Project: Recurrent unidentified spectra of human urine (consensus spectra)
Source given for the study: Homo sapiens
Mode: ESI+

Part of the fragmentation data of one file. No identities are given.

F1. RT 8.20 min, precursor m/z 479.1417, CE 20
259.0761 91
274.0404 3
275.0485 4
276.0514 3
277.0868 31
293.0595 3
303.1096 18
321.0775 2
327.1028 6
344.1291 100
345.1128 5
377.1183 17
395.1289 14
461.1873 7
462.1710 15
479.1418 46

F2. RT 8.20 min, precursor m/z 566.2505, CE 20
130.0501 4
259.0756 16
265.1185 11
266.1220 3
275.0478 4
277.0863 5
284.1283 8
302.1389 100
319.0379 3
320.0411 3
321.0388 3
344.1284 28
377.1174 3
395.1277 4
435.1213 4
462.1697 4
479.1969 16
523.1865 10

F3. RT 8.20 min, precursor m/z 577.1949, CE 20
161.8248 2
240.9462 2
265.1161 6
307.9040 2
326.0141 22
335.0678 100
347.2429 2
351.0337 4
370.0042 5
401.9955 2
441.7834 2

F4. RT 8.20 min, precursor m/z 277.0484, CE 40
91.0545 15
91.9643 17
100.9647 12
118.9752 18
130.0038 38
142.9878 41
147.9905 13
156.9909 20
157.9987 62
159.9905 11
160.9984 43
167.0004 100
176.0092 11
181.0160 13
193.0035 43
210.0062 14
218.0113 13
234.0063 18

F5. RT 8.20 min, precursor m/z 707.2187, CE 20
74.8886 4
104.9388 4
130.0504 10
179.9121 4
182.1798 2
232.1922 5
248.0925 5
265.1189 19
280.2689 4
385.0916 4
402.2390 4
426.1932 4
429.8460 5
443.1062 6
444.1087 100
445.1074 52
446.5081 4
450.3064 4

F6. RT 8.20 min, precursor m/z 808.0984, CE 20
202.0437 7
224.0258 10
451.9955 7
470.0063 2
540.5172 6
541.0183 3
549.5224 5
584.0410 76
585.0484 100
586.0521 11
602.0515 5
603.0592 8
629.0386 11
630.0465 25
631.0493 3

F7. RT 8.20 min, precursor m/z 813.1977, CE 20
259.0761 2
265.1191 2
321.0763 4
469.1290 25
532.0615 2
549.0859 100

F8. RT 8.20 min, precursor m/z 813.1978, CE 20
265.1185 3
321.0768 5
469.1296 26
549.0862 100

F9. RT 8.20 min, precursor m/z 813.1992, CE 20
321.0760 4
469.1292 26
549.0862 100

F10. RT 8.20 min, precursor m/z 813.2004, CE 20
265.1196 2
321.0764 5
469.1292 23
549.0861 100

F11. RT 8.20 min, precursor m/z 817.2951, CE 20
82.9681 4
229.8394 4
275.0486 6
277.0480 4
287.1002 18
307.0868 16
319.0370 7
455.2926 4
457.9387 4
461.5399 4
473.1002 10
532.4524 4
552.9772 5
553.0787 16
553.1876 100
571.0657 6
672.1803 5
791.0528 4

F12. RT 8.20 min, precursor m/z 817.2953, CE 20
211.0713 4
275.0483 4
277.0482 11
287.0996 7
293.0600 4
307.0869 16
321.0400 4
473.1019 9
486.3354 4
552.0917 4
552.1982 4
552.9756 4
553.0798 5
553.1879 100
563.9399 4
591.9854 4
687.0344 4
715.8682 4

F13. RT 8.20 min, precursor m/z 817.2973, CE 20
54.0236 4
118.9646 4
160.0228 4
178.2277 7
225.8630 4
275.0487 7
277.0479 6
287.1007 9
307.0866 20
379.3033 4
425.1285 6
473.1007 7
553.0812 10
553.1877 100
561.2357 4
570.9404 4
653.6198 4
717.3716 5

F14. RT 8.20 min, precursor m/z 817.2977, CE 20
166.7927 3
170.9290 3
244.1707 3
277.0493 3
287.1011 16
293.0569 4
307.0872 19
363.4212 3
412.8484 3
425.1282 4
470.1349 3
524.5104 3
536.1610 3
552.9786 8
553.0836 14
553.1884 100
571.0670 4
583.1467 3

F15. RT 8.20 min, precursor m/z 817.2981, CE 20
89.9366 2
235.1800 3
271.9707 2
272.7015 4
274.1872 4
287.1011 3
307.0875 19
317.7205 3
535.9681 4
536.1595 6
553.1877 100
648.0563 4
704.9333 3
748.1083 3
755.0034 4
762.8144 4

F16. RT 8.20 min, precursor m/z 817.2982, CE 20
137.0144 3
177.8789 4
275.0478 5
287.1005 23
307.0875 18
312.2605 3
319.0369 7
469.7315 4
473.0975 4
552.1995 4
552.9749 13
553.0801 18
553.1876 100
561.8377 4
571.0667 4
574.6868 4
611.3668 3
611.8160 3

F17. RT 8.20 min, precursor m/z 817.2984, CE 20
92.9584 3
129.9183 3
163.8777 3
172.8664 3
178.2145 5
196.8721 3
198.2548 3
307.0872 19
343.7696 3
351.2571 3
367.9859 3
425.1300 3
538.7318 3
553.0786 3
553.1880 100
574.6221 3
635.5753 3
716.4945 3

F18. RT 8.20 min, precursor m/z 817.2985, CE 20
72.0655 3
277.0460 6
287.0998 9
293.7528 4
307.0871 19
313.6942 3
355.4366 3
473.0980 5
474.5103 4
535.1733 4
536.1627 4
553.0798 9
553.1874 100
558.2419 3
616.1815 3
721.1182 3
733.8549 3
808.7698 4

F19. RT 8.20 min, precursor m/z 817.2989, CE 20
69.0830 3
107.9156 3
192.8580 2
302.7464 3
307.0868 21
482.4649 3
493.7473 3
534.6364 3
535.1768 4
552.1993 3
553.1879 100
595.1325 3
663.1192 3
754.9833 3

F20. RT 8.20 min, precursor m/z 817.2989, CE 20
77.0733 3
80.1049 3
178.2272 11
247.1083 3
307.0871 18
425.1302 3
478.8276 3
509.2039 3
518.7965 3
520.0286 2
535.1782 3
536.1602 3
552.2015 3
553.0799 6
553.1880 100
553.5657 3
637.5389 3
770.6564 2

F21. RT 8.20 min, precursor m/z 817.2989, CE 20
267.3294 4
287.1006 45
291.9769 5
307.0876 21
358.0573 4
376.9257 4
377.8492 4
418.3392 5
425.1295 5
473.1211 6
486.8902 4
501.4214 4
552.9755 15
553.0802 22
553.1882 100
555.4936 4
571.0678 8
754.8613 4

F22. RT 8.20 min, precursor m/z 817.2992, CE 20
75.9994 2
98.0335 3
115.9690 3
162.8598 2
307.0868 20
349.8204 2
357.0259 2
376.3233 3
536.1575 3
552.2014 3
553.0806 3
553.1877 100
743.7408 3

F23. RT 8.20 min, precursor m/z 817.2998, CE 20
114.1448 3
178.2143 5
242.0769 3
287.1000 22
307.0859 19
319.0380 4
345.9821 4
473.0196 4
473.0983 4
536.1602 4
540.0602 4
552.9763 4
553.0811 14
553.1880 100
571.0698 6
620.9321 3
688.6840 4
768.9234 3

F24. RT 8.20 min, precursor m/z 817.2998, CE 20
135.8689 5
140.9483 5
178.2282 18
216.1286 3
247.1082 5
251.1402 5
277.0487 8
287.1003 21
307.0873 18
321.0385 5
405.1553 4
430.2417 5
485.4689 5
552.9774 5
553.0789 19
553.1879 100
650.3790 5
686.9500 5

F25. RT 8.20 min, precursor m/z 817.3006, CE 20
145.1488 3
158.1366 2
257.9850 3
285.7477 2
287.1002 3
307.0869 21
329.2431 3
360.0731 2
425.1290 5
480.0733 3
536.1592 4
553.0785 9
553.1876 100
555.7167 3
596.8078 3
603.6669 3
754.9652 3

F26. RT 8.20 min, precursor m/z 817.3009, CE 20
78.9753 3
120.1153 3
275.7203 3
307.0866 23
326.8237 3
358.0088 3
417.1360 3
425.1278 5
441.1644 3
492.9272 3
501.1660 3
553.0796 5
553.1878 100
629.4614 3
635.3593 4
685.2406 3
748.3096 4
763.9622 3

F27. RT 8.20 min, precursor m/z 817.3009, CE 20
178.2283 10
307.0876 20
310.2969 3
315.9973 2
348.9425 3
425.1283 4
536.1644 3
552.2026 3
553.1879 100
639.9452 3
688.6293 2

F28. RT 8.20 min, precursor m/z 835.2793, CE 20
155.9281 3
234.1882 3
263.0685 7
319.3768 3
348.1216 16
375.8333 4
381.1100 4
430.2303 3
435.0959 5
466.1628 5
468.0769 3
483.1896 17
527.1804 13
568.1812 3
569.1840 6
570.1805 8
571.1697 100
797.1352 3

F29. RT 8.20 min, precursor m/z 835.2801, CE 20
72.1055 5
263.0688 6
265.1185 7
287.1004 20
293.7790 6
348.1209 16
348.6599 5
435.0982 8
470.8942 5
483.1899 16
502.3726 5
512.4175 5
527.1801 18
529.3283 5
556.8823 6
570.1822 10
571.0621 9
571.1703 100

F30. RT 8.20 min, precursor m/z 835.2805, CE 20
178.2272 9
259.0988 6
263.0690 9
265.1185 13
266.1225 6
287.1004 25
305.3497 6
348.1219 21
435.0986 10
474.4648 6
483.1912 20
527.1807 20
562.5668 6
569.1813 7
570.1829 7
571.0657 11
571.1699 100
576.2325 6

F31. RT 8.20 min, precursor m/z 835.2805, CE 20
222.2528 4
245.9326 4
263.0684 5
277.0481 4
281.8693 4
317.7262 4
348.1211 14
413.0722 4
435.0972 8
458.9663 4
466.1628 4
483.1904 14
527.1808 11
569.1751 5
570.1827 12
571.1695 100
755.1511 5
803.9408 4

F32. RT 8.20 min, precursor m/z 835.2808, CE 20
80.9236 6
143.0871 6
178.2293 10
263.0678 8
265.1183 20
266.1225 6
281.0411 9
287.1004 24
323.0347 6
325.0320 8
348.1210 16
392.2350 6
483.1898 18
527.1800 15
570.1817 11
571.0651 8
571.1693 100
753.3821 6

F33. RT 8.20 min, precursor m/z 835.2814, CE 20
84.0253 4
131.1047 4
143.9381 4
166.0838 5
178.2280 7
263.0684 5
279.9245 4
348.1206 14
417.0657 4
432.8164 4
435.0967 6
466.1636 4
483.1880 18
527.1791 15
569.1793 8
570.1846 9
571.1696 100
703.0403 4

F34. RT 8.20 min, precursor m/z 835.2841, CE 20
178.2253 11
263.0682 9
265.1181 13
281.0801 6
287.1006 17
325.0299 6
325.0511 5
348.1216 19
435.0973 11
483.1901 21
527.1792 19
532.6603 5
569.1806 5
570.1835 7
571.0629 6
571.1700 100
589.1628 5
606.5563 5

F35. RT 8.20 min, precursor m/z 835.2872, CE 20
50.0757 6
132.0328 6
180.9033 7
209.9917 6
219.8599 6
263.0677 6
265.1186 7
287.0997 7
348.1216 14
435.0975 8
476.4247 6
483.1909 13
527.1799 15
570.1848 8
571.0667 7
571.1700 100
628.2231 6
706.5013 6

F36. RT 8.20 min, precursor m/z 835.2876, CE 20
93.0404 4
146.1559 3
263.0686 7
265.1184 6
287.9716 4
327.3756 4
337.7260 4
348.1194 18
370.0399 4
435.0984 12
441.4221 4
453.1089 4
483.1883 17
495.0335 4
527.1801 13
569.1792 7
570.1838 8
571.1693 100

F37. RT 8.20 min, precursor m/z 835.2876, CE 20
130.0498 8
220.1833 7
263.0679 7
265.1189 35
266.1217 7
277.0489 10
287.1004 24
348.1216 14
435.0981 11
449.7089 7
462.9332 6
483.1900 7
527.1800 17
565.6843 6
570.1790 10
571.0647 8
571.1698 100
648.0740 6

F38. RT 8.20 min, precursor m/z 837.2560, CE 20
178.2279 5
247.1081 5
309.0824 11
327.0451 21
345.0555 29
393.1048 6
437.0929 100
438.0783 7
445.0866 10
455.1028 16
456.0872 6
529.1565 7
553.1865 5
555.1334 15
556.1191 10
573.1448 81
574.1303 10
591.1555 33

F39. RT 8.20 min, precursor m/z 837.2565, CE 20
247.1077 6
256.1830 6
304.2666 6
309.0826 13
327.0464 19
345.0550 33
437.0934 100
438.0783 11
445.0872 13
455.1038 28
529.1566 7
555.1354 16
556.1191 15
573.1456 83
574.1315 14
591.1570 26
615.1282 6
822.5072 6

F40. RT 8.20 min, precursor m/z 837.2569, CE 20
247.1084 6
309.0834 14
327.0446 22
345.0561 31
437.0939 100
438.0796 8
445.0882 15
455.1045 27
529.1569 10
553.1902 5
555.1354 17
556.1193 15
573.1446 83
574.1300 13
591.1575 25
743.8071 5
746.8607 5
799.8395 5

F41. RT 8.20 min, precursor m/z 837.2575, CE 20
247.1080 26
265.1188 14
287.1010 12
309.0837 13
327.0460 19
327.7417 6
345.0562 38
437.0942 100
438.0783 13
445.0879 6
455.1041 24
553.1874 7
555.1363 15
556.1216 16
573.1447 82
574.1328 17
591.1585 31
730.7682 6

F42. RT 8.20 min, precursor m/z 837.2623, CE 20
247.1077 10
301.0670 7
309.0826 19
325.7492 7
327.0455 29
345.0564 41
437.0942 100
438.0781 13
445.0877 11
455.1061 29
529.1555 7
555.1365 13
556.1176 15
563.0466 7
572.1694 7
573.1451 92
574.1323 20
591.1575 35

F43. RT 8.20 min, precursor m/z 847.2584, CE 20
274.0403 62
275.0471 74
287.1003 8
293.0587 28
319.0378 34
360.1008 24
361.0854 13
377.0677 9
393.0906 12
411.1017 10
478.1419 22
480.1221 11
481.1242 25
495.1697 35
521.1478 13
539.1579 59
565.1359 21
583.1481 100

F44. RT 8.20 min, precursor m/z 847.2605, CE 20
148.8595 7
274.0412 44
275.0480 58
293.0588 44
312.0585 7
319.0381 34
360.1015 24
411.1015 16
447.0970 9
478.1448 23
480.1219 8
481.1259 13
495.1703 42
521.1495 11
539.1609 51
565.1372 11
583.1492 100
637.8559 7

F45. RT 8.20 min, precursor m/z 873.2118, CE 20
127.0864 5
138.0547 3
178.2273 5
186.0981 3
187.1074 3
285.3441 3
302.7856 3
321.0765 7
334.2988 3
426.4535 3
485.1605 15
529.1502 100
529.9861 3
557.1685 3
567.1757 6
609.1068 20
815.3935 3
821.5588 3

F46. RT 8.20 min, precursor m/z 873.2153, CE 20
127.0865 4
155.0812 3
259.0753 4
321.0759 8
485.1592 15
529.1494 100
546.0978 3
565.1211 2
567.1766 6
609.1063 26
649.2008 2

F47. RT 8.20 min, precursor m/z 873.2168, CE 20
146.8833 2
176.0783 2
178.2261 4
243.1699 2
257.2722 2
259.0758 3
287.1007 5
309.0824 3
314.2271 2
321.0759 8
443.3925 2
485.1595 12
529.1501 100
547.1608 2
567.1776 6
609.1072 25
704.3403 2
716.3759 3

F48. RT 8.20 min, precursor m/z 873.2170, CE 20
127.0867 2
259.0754 3
303.0653 4
321.0760 6
465.1326 3
485.1596 9
529.1497 100
546.0975 5
567.1765 7
609.1072 21

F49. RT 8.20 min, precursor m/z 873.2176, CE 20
70.0652 5
127.0866 10
160.0048 3
178.2254 9
187.1073 4
259.0746 3
278.9612 3
297.9794 3
321.0761 7
405.6613 3
440.4557 3
485.1587 17
529.1499 100
578.1448 3
595.6594 3
607.7877 3
609.1063 28
667.9015 3

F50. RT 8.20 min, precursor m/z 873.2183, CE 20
127.0867 2
277.0866 4
287.1008 3
321.0758 6
339.0866 7
485.1605 15
529.1501 100
546.0970 2
547.1570 2
567.1769 6
609.1071 22

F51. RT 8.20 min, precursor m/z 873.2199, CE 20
135.1780 4
259.0750 4
263.1556 3
321.0778 7
347.8517 3
470.4060 3
485.1603 10
529.1505 100
554.7983 4
558.6913 4
567.1781 6
609.1075 25
657.1285 4
664.0961 4
733.9149 3
780.1774 3
812.1918 4
854.2679 4

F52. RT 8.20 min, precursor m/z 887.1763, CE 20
265.1185 5
277.0484 38
278.0460 100
295.0584 8
296.0570 12
321.0377 9
322.0365 18
455.1226 4
498.1671 26
499.1159 11
542.1565 16
543.1061 11
579.1082 4
586.1499 20
605.0880 4
622.5931 6
623.0964 55
623.5947 4

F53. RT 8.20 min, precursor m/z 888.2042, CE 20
71.9723 4
178.2249 10
279.0438 7
287.1007 10
382.1165 4
536.3511 4
606.0855 6
614.0906 4
615.0929 6
623.0974 14
623.5951 31
623.9785 4
624.0951 100
624.5949 18
627.7915 4
641.9868 7
642.0658 7
758.5420 4

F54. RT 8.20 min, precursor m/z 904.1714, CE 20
139.1384 4
295.3417 4
456.1354 4
485.5130 4
508.5121 4
529.0338 6
551.0859 4
552.0884 24
569.0339 4
578.0651 6
595.0789 8
596.0769 100
622.0585 7
639.0696 7
640.0679 35
658.0823 4
674.9415 4
868.1482 4

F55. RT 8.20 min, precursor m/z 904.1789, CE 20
197.9774 3
280.7021 3
417.6920 3
461.0063 3
479.0204 4
508.0114 5
551.0878 5
552.0881 28
553.1326 3
578.0685 4
595.0801 9
596.0776 100
622.0571 5
639.0670 7
640.0684 41
741.8018 3
752.4579 3
843.8305 3

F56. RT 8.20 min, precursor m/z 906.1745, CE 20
276.0399 15
277.0485 17
278.0503 6
332.9675 5
333.9663 15
434.0285 4
437.0299 5
468.0362 4
469.0409 5
479.0302 3
487.0462 12
536.0770 4
553.0922 6
554.0874 65
597.0777 12
598.0779 100
641.0663 6
642.0679 32

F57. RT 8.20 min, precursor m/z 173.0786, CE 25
56.9650 11
83.0606 2
91.0545 100
92.0578 9
116.9664 7
122.0183 2
124.0072 5
138.0390 6
140.0021 6
142.0178 25
147.0442 4
158.0127 12
159.0444 3
160.0283 10
167.0131 2
173.0786 26

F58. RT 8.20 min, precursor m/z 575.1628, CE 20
130.0501 5
265.1186 6
274.0402 2
309.0827 2
310.0863 3
311.0517 52
320.0569 14
384.0865 4
392.0953 11
443.1073 100
444.1086 3
575.1678 2

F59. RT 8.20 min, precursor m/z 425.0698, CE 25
105.0316 11
118.0633 2
120.0789 2
224.0281 100
225.0314 5
236.0217 3
249.0359 6
254.0324 4
263.0689 2
264.0212 49
265.0245 2
280.9920 3
337.0642 2
344.0072 13
353.0126 33
354.0126 5
362.0171 2
425.0693 20

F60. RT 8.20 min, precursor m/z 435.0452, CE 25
61.0397 8
68.0496 8
155.0701 3
178.2240 3
199.0608 5
259.1087 5
263.9650 4
305.9891 3
306.0047 5
331.0008 4
331.0235 100
343.0101 6
349.0349 5
375.0133 51
388.9792 6
393.0243 29
406.9910 9
417.0353 5
